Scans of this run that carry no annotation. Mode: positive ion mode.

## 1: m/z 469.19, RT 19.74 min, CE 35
145.28[2],163.09[4],271.26[4],289.18[14],306.94[5],324.30[4],331.23[3],386.30[3],390.32[3],414.74[3],432.95[25],441.34[3],443.61[3],450.92[100],452.08[3],453.74[4]

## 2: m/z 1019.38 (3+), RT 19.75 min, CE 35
885.25[26],934.18[32],939.67[45],957.87[27],960.93[28],963.84[48],964.98[51],966.12[32],969.56[92],970.35[48],975.42[91],976.11[28],984.92[27],994.65[34],998.05[37],998.69[55],1000.79[28],1002.03[100],1345.37[80],1346.28[29],1380.93[26],1447.15[44]

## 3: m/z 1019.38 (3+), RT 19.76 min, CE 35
920.86[23],933.72[47],939.91[33],951.14[32],952.11[32],953.43[24],960.57[32],963.78[100],969.66[82],970.32[35],973.76[21],975.37[90],976.24[23],979.87[23],994.39[54],998.51[53],1001.11[20],1002.02[29],1262.63[20],1335.68[23],1345.45[52],1462.70[31]

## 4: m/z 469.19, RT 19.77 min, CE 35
166.95[3],211.42[3],253.09[4],284.12[3],289.19[3],306.20[6],307.20[19],313.11[3],318.12[9],329.28[3],354.20[5],361.21[4],370.95[7],404.93[3],415.02[7],424.00[3],433.12[55],436.13[3],446.35[4],448.42[4],450.53[45],451.18[100]

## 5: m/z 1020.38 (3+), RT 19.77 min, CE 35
920.91[29],934.33[24],939.81[53],940.48[37],960.90[48],964.67[74],966.46[25],969.77[42],970.45[49],975.64[100],976.45[35],988.93[27],995.35[29],998.42[32],999.03[58],1001.72[32],1002.54[73],1345.17[64],1345.93[53],1447.90[25],1454.52[28],1463.59[25]

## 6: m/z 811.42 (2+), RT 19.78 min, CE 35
308.20[4],666.11[27],667.01[6],679.78[37],680.47[42],722.32[9],723.03[13],727.57[5],736.54[100],737.37[20],788.07[14],788.89[4],793.12[7],793.90[3],994.38[4],1065.40[10],1066.38[7],1164.47[21],1165.49[15],1166.49[3],1221.50[12],1222.49[8]

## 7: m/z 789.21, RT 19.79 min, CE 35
317.45[7],318.09[20],333.08[100],375.22[3],399.19[3],465.03[2],477.05[2],494.92[8],627.09[5],656.83[8],752.39[5],770.10[3]

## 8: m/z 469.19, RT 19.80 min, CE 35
257.42[5],268.01[4],275.40[5],289.13[16],306.40[5],307.29[12],329.23[9],332.06[6],349.10[8],371.24[4],386.07[5],392.89[7],414.75[10],415.45[3],424.28[6],425.28[4],431.24[14],432.09[3],432.95[23],450.42[75],451.17[100],454.12[11]

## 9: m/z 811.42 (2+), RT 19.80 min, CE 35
308.18[3],666.10[24],680.04[58],680.92[13],722.25[9],723.07[13],727.69[6],736.56[100],737.44[14],787.72[6],788.47[12],793.09[6],793.97[5],994.34[4],995.33[3],1065.36[8],1066.42[5],1164.48[19],1165.49[15],1166.37[4],1221.51[8],1222.51[8]

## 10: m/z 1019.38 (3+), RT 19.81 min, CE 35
939.86[90],955.94[28],960.70[37],963.86[31],964.84[40],969.55[63],970.38[100],971.41[27],975.56[100],981.93[30],988.80[35],989.47[32],994.91[71],998.65[52],999.26[47],1002.23[81],1004.43[49],1322.46[33],1344.86[32],1345.78[32],1447.24[28],1463.48[50]

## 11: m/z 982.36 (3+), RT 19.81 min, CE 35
896.99[40],902.66[30],917.06[25],922.16[30],938.83[26],942.34[25],945.76[39],948.35[34],951.61[79],953.21[28],955.72[32],956.80[32],957.58[100],959.18[58],961.60[88],964.54[33],965.24[39],1281.04[49],1289.60[60],1382.68[27],1391.34[34],1392.06[31]

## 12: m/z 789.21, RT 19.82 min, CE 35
317.03[2],318.12[17],333.11[100],375.20[6],465.16[6],477.23[3],495.02[9],627.18[2],656.85[10]

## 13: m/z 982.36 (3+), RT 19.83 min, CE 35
896.82[24],897.80[26],902.63[41],921.81[23],927.37[30],928.40[40],938.17[25],942.25[25],945.78[31],948.14[35],951.53[64],955.83[40],957.36[100],958.38[33],959.27[36],961.34[91],962.01[30],964.73[76],965.45[30],966.91[28],1280.77[33],1289.48[53]

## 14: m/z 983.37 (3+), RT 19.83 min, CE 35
897.02[35],897.84[30],903.00[48],922.66[23],934.20[28],940.19[24],942.46[29],945.68[26],946.44[35],951.87[83],955.65[24],957.76[100],959.77[25],961.50[24],962.20[60],965.30[96],967.50[24],1281.13[37],1289.10[22],1289.81[66],1290.48[31],1392.31[22]

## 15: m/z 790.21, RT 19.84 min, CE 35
317.34[4],318.14[15],333.08[100],375.16[9],465.12[10],477.20[5],494.98[9],627.01[6],656.87[10]

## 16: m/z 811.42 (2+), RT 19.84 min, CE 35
479.14[6],666.07[24],666.95[3],679.72[28],680.45[46],722.56[13],723.28[6],728.03[6],736.58[100],737.45[15],788.07[16],789.04[4],793.03[6],794.01[5],994.33[5],1065.40[9],1066.39[6],1164.47[15],1165.47[15],1166.47[5],1221.41[9],1222.42[9]

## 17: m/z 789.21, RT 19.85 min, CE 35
317.31[3],318.11[20],332.06[2],333.00[100],375.09[15],465.03[17],477.09[6],495.06[11],573.35[3],627.02[8],656.89[8],762.24[3]

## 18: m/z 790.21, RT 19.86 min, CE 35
317.05[2],318.04[16],333.10[100],334.10[5],375.13[6],465.07[6],477.06[2],494.96[8],626.85[4],656.79[10]

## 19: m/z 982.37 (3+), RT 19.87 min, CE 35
890.94[27],897.16[45],903.00[70],927.80[42],942.74[42],945.63[43],946.41[43],947.56[22],948.45[34],951.69[85],955.64[40],957.32[56],958.33[37],961.30[100],961.92[59],964.71[81],965.46[25],966.87[25],1272.12[27],1280.93[36],1289.62[86],1391.41[63]

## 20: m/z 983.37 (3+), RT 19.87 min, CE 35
891.46[20],897.45[25],903.02[39],927.49[23],940.22[19],942.91[28],945.68[47],948.72[20],951.51[27],952.18[45],953.27[22],957.66[60],958.58[41],959.46[36],961.42[39],962.17[50],965.05[100],965.74[26],1281.68[21],1289.74[39],1290.52[23],1417.19[18]

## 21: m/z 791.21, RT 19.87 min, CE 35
317.98[38],319.44[19],333.15[100],334.07[44],335.07[69],375.03[10],376.28[29],377.26[9],387.20[7],465.16[7],479.02[10],496.07[11],546.61[10],561.02[8],658.99[13],663.30[12],728.92[9],731.58[21],738.64[10],764.50[9],765.53[23],773.38[12]

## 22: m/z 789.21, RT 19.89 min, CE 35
317.11[2],318.01[12],333.04[100],345.05[3],375.17[13],465.08[14],477.12[3],494.87[11],627.00[7],656.85[8]

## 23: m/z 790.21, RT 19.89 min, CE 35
317.03[3],318.05[16],333.09[100],334.09[4],375.06[6],465.05[6],477.11[2],494.95[9],627.03[4],656.80[9]

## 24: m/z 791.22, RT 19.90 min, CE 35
319.01[12],333.05[100],334.06[30],335.05[44],336.14[6],345.18[14],370.41[5],374.97[7],376.05[44],377.12[13],465.03[9],466.14[7],478.16[5],496.24[24],497.46[6],509.18[6],543.97[16],624.20[7],627.37[11],628.89[15],716.49[5],776.35[5]

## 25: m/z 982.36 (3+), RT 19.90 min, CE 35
885.94[30],897.18[28],902.51[80],940.15[34],945.45[27],946.25[25],948.35[32],951.66[98],952.98[29],957.53[100],958.62[28],961.62[87],964.21[40],965.19[58],966.46[25],1280.61[42],1281.40[30],1288.73[25],1289.68[62],1383.09[30],1391.71[40],1400.58[33]

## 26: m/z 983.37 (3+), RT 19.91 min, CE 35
902.92[60],904.07[22],922.29[44],923.30[29],928.04[32],939.86[32],942.51[51],943.37[24],946.10[35],948.39[38],951.82[70],952.47[39],957.33[68],958.13[38],961.14[26],961.95[86],965.26[100],967.52[42],1281.02[22],1282.01[26],1289.99[70],1391.91[52]

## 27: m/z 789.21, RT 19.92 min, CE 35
318.17[16],333.09[100],375.05[10],465.08[14],477.07[3],495.08[8],626.87[4],656.85[6]

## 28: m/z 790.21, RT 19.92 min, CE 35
317.15[3],318.08[15],333.07[100],334.20[5],375.10[6],465.09[7],477.12[2],494.99[9],626.99[4],656.82[9]

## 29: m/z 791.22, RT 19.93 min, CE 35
326.12[14],333.30[100],334.09[22],335.15[19],376.35[14],461.13[17],464.76[22],466.11[22],496.89[24],561.03[14],605.21[14],611.08[35],624.73[18],629.16[25],658.03[21],658.87[21],739.08[44],753.88[52],756.56[42],762.10[33],767.57[19],773.40[25]

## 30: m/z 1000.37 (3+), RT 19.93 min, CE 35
889.80[22],914.99[24],920.71[40],940.42[17],941.28[19],946.06[16],951.44[22],956.60[17],957.86[17],960.64[32],962.97[21],963.59[20],964.20[30],969.71[75],970.91[18],975.50[100],976.94[33],979.52[58],982.50[25],983.35[49],1316.64[37],1444.16[20]

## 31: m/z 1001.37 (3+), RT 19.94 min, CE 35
909.54[22],915.39[38],920.81[51],937.61[23],941.32[27],951.70[27],955.11[31],960.74[49],962.93[34],964.01[73],964.65[22],966.11[34],969.81[100],975.56[95],976.21[73],977.40[26],979.78[50],983.18[63],985.32[22],986.24[25],1308.71[22],1316.71[54]

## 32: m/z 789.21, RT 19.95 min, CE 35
317.11[3],317.98[16],333.12[100],375.14[8],465.13[10],477.18[2],495.08[12],627.09[5],656.86[6]

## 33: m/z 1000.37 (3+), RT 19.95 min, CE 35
902.01[16],914.46[18],915.12[20],921.02[39],940.51[18],946.15[34],951.63[18],960.33[18],963.88[42],964.63[20],966.28[20],969.65[65],975.63[100],979.34[19],980.14[41],982.81[31],983.48[21],985.41[20],1308.04[17],1316.62[32],1317.23[17],1418.61[26]

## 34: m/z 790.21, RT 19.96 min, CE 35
301.27[3],318.23[13],331.98[3],333.09[100],334.11[38],375.11[6],375.96[4],465.12[9],466.20[8],478.10[6],495.02[5],496.26[6],537.42[3],593.37[3],621.77[3],626.99[11],627.90[4],656.97[8],728.66[4],747.52[4],766.02[4],771.10[3]

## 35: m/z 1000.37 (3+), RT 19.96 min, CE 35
872.47[21],895.97[20],914.89[23],921.02[50],946.01[46],951.29[34],960.20[31],960.99[23],963.67[54],969.50[95],970.20[27],973.63[22],975.34[100],976.23[22],977.07[32],979.44[71],983.11[22],1307.77[34],1316.59[68],1381.05[19],1395.30[23],1418.39[33]

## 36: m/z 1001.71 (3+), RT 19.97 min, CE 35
915.15[17],921.24[46],946.35[48],951.68[18],961.18[20],963.09[24],964.10[39],964.77[20],966.64[28],969.92[82],970.88[28],975.14[24],975.86[100],976.56[54],979.83[41],980.51[41],983.28[69],985.62[45],1317.19[54],1317.96[18],1410.70[17],1419.56[31]

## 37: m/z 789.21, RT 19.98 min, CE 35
317.02[3],318.03[16],333.05[100],375.15[5],465.17[5],477.04[2],495.12[7],656.89[6]

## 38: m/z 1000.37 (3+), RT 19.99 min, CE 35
915.00[15],920.73[33],940.42[18],945.71[18],954.69[21],956.61[13],960.24[26],962.60[24],963.66[25],964.57[14],966.21[30],969.70[59],973.44[21],975.54[100],977.34[15],979.59[81],983.04[39],1308.42[16],1316.57[34],1317.40[14],1409.50[14],1418.68[15]

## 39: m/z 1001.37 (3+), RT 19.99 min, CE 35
896.15[20],921.06[61],940.27[28],946.93[20],960.56[28],963.49[21],964.18[40],966.47[34],969.93[73],970.88[28],975.75[100],976.53[22],977.64[22],979.83[60],981.58[20],982.75[40],983.53[36],985.43[27],1316.29[20],1317.07[44],1409.87[27],1418.43[18]

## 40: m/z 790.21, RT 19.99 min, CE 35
259.14[7],319.33[19],333.13[100],334.17[71],375.06[13],417.07[10],465.18[23],495.12[9],495.94[10],496.58[10],532.14[13],588.28[7],628.19[16],655.78[9],658.21[7],704.59[20],705.60[9],738.15[9],741.34[11],743.35[38],769.04[60],772.71[11]

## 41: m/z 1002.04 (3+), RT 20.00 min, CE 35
896.75[26],910.20[26],915.77[28],921.77[71],947.03[50],952.12[50],953.04[31],957.65[24],958.81[25],961.16[53],964.88[49],967.19[54],970.47[100],971.65[33],976.03[28],976.69[91],980.42[79],983.89[65],1280.45[23],1317.74[55],1318.70[34],1411.28[23]

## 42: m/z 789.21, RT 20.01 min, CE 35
316.92[4],318.10[18],333.07[100],375.17[4],464.98[5],477.06[3],494.98[6],627.12[4],656.90[9]

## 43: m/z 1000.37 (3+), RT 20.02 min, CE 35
909.59[26],921.01[28],939.54[21],940.45[29],945.89[28],960.36[31],963.45[19],964.06[43],966.19[17],966.98[18],969.55[75],970.19[25],975.41[100],976.14[23],977.66[20],979.36[29],980.07[31],982.93[47],1299.47[21],1316.70[76],1380.78[30],1418.40[19]

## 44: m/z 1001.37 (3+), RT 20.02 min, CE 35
915.21[36],921.05[27],940.21[27],945.89[39],951.80[22],960.53[44],963.79[25],964.40[26],966.25[25],969.73[100],970.49[41],975.42[71],976.26[68],977.24[31],979.80[94],982.66[24],983.42[43],985.46[47],1308.58[25],1316.37[28],1317.39[43],1419.15[26]

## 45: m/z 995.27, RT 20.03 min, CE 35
316.94[7],318.25[31],332.16[12],333.08[100],338.93[44],476.95[10],483.18[6],495.24[24],501.00[20],657.48[13],663.00[6],669.07[9],832.79[9],851.49[14],858.71[13],914.45[10],920.01[10],955.30[12],959.21[5],964.23[14],966.42[29],975.99[13]

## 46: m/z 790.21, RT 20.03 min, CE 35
245.05[8],318.02[36],319.15[9],333.20[87],334.10[100],375.17[27],422.28[14],478.22[11],496.17[20],536.92[10],627.81[14],646.23[8],651.69[15],659.23[7],665.87[8],701.59[19],724.49[11],753.66[9],764.77[7],766.36[26],770.59[15],771.67[13]

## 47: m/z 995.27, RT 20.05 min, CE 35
316.73[5],318.09[24],332.98[100],339.01[86],375.19[17],477.01[8],495.09[21],500.90[24],662.74[9],716.37[7],735.58[6],738.47[10],755.42[5],766.81[6],785.95[6],832.18[16],832.98[10],835.23[7],966.25[11],967.47[5],974.68[12],977.48[5]

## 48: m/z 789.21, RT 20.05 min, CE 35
316.90[4],318.11[17],333.17[100],345.13[2],375.21[7],465.09[3],477.08[5],495.01[11],626.81[3],656.92[7],703.17[3]

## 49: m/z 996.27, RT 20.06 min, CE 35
309.83[13],317.94[24],318.99[13],362.17[9],496.30[11],500.94[27],639.13[17],658.07[17],672.37[14],793.40[17],808.08[14],810.45[9],833.83[12],852.49[10],865.32[11],910.60[16],953.18[14],962.52[63],964.64[100],965.37[57],975.07[54],978.45[47]

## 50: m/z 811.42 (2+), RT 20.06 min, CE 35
666.13[28],667.02[5],679.81[42],680.47[54],722.35[12],723.01[18],727.74[7],736.23[55],736.98[100],788.08[17],788.90[7],793.10[10],793.91[8],994.41[7],995.36[6],1065.39[11],1066.40[8],1164.43[21],1165.45[23],1166.48[8],1221.49[10],1222.55[14]

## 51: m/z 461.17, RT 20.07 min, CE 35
177.23[100],266.16[11],284.31[10],298.88[10],310.13[18],330.38[21],339.09[42],358.02[14],379.74[24],389.61[18],396.06[24],397.05[15],403.23[24],415.08[87],415.79[35],417.42[13],421.19[20],423.06[19],424.22[22],424.87[9],438.70[55],442.72[60]

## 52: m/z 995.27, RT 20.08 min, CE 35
317.13[12],318.19[11],333.13[100],337.98[3],339.09[28],375.17[13],482.96[2],494.74[7],501.04[27],550.61[2],662.69[5],816.33[2],832.90[9],864.24[9],901.18[16],949.60[4],961.96[11],964.52[6],977.16[6],980.33[9]

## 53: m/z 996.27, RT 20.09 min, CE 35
318.22[53],333.20[19],339.51[8],376.20[33],476.84[18],496.22[18],621.46[7],656.36[25],744.14[11],784.13[22],835.26[16],848.68[16],865.71[8],875.39[13],901.01[31],935.43[100],950.41[27],964.52[35],967.46[29]

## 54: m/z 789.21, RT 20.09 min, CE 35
317.02[2],318.12[17],333.17[100],375.19[6],465.18[3],495.21[9],571.83[4],611.97[3],624.21[2],626.77[3],656.45[9],657.14[6],687.44[2],689.33[3],735.67[4],750.63[3],769.76[6],771.29[3]

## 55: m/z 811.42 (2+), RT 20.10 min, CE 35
666.15[23],679.74[28],680.47[54],722.29[9],723.04[11],727.61[5],736.58[100],737.46[21],788.15[17],789.00[4],793.13[6],793.97[4],994.42[6],995.40[4],1065.38[7],1066.47[6],1164.43[15],1165.45[17],1166.45[6],1221.46[8],1222.51[11],1223.49[5]

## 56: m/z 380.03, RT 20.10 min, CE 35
309.99[4],311.14[19],311.97[100]

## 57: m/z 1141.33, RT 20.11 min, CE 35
1011.51[3],1054.43[5],1082.41[100],1083.61[38],1112.45[3],1113.39[2],1122.49[38],1123.55[13]

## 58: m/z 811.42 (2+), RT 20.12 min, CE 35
666.09[26],666.87[3],680.03[70],680.94[13],722.71[17],723.47[5],727.64[6],728.52[3],736.61[100],737.53[17],787.75[7],788.38[11],793.62[7],994.29[5],995.39[3],1065.30[10],1066.30[6],1164.47[17],1165.39[14],1166.42[6],1221.47[8],1222.46[9]

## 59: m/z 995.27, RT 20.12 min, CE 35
318.32[29],321.12[34],333.12[42],338.98[59],459.22[26],500.93[24],506.71[19],510.84[33],638.28[48],765.06[21],797.70[51],807.99[31],808.64[33],814.44[28],816.12[30],821.01[23],864.49[62],871.90[100],920.57[24],921.63[21],924.19[83],961.78[45]

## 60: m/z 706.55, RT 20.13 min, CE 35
593.47[28],606.87[100],607.66[26],611.73[33],650.17[33],655.97[25],658.17[58],678.78[21],682.18[48],682.97[25],684.03[62],686.60[36]

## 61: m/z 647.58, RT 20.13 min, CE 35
585.18[35],593.55[45],606.90[51],612.11[71],630.55[67],632.00[100],633.21[93]

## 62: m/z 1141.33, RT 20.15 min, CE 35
965.66[3],1011.54[2],1012.39[2],1054.63[4],1082.43[100],1083.56[53],1112.58[3],1114.02[2],1122.44[41],1123.54[18]

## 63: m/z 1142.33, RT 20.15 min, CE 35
1012.36[10],1055.55[5],1083.44[100],1084.56[26],1113.65[3],1123.47[42],1124.48[13]

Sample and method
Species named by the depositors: Spinacia oleracea
MS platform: LTQ-FT (Thermo Fisher Scientific)
This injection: treatment: UV cut film; organism: Spinacia oleracea; tissue: leaf
Accession: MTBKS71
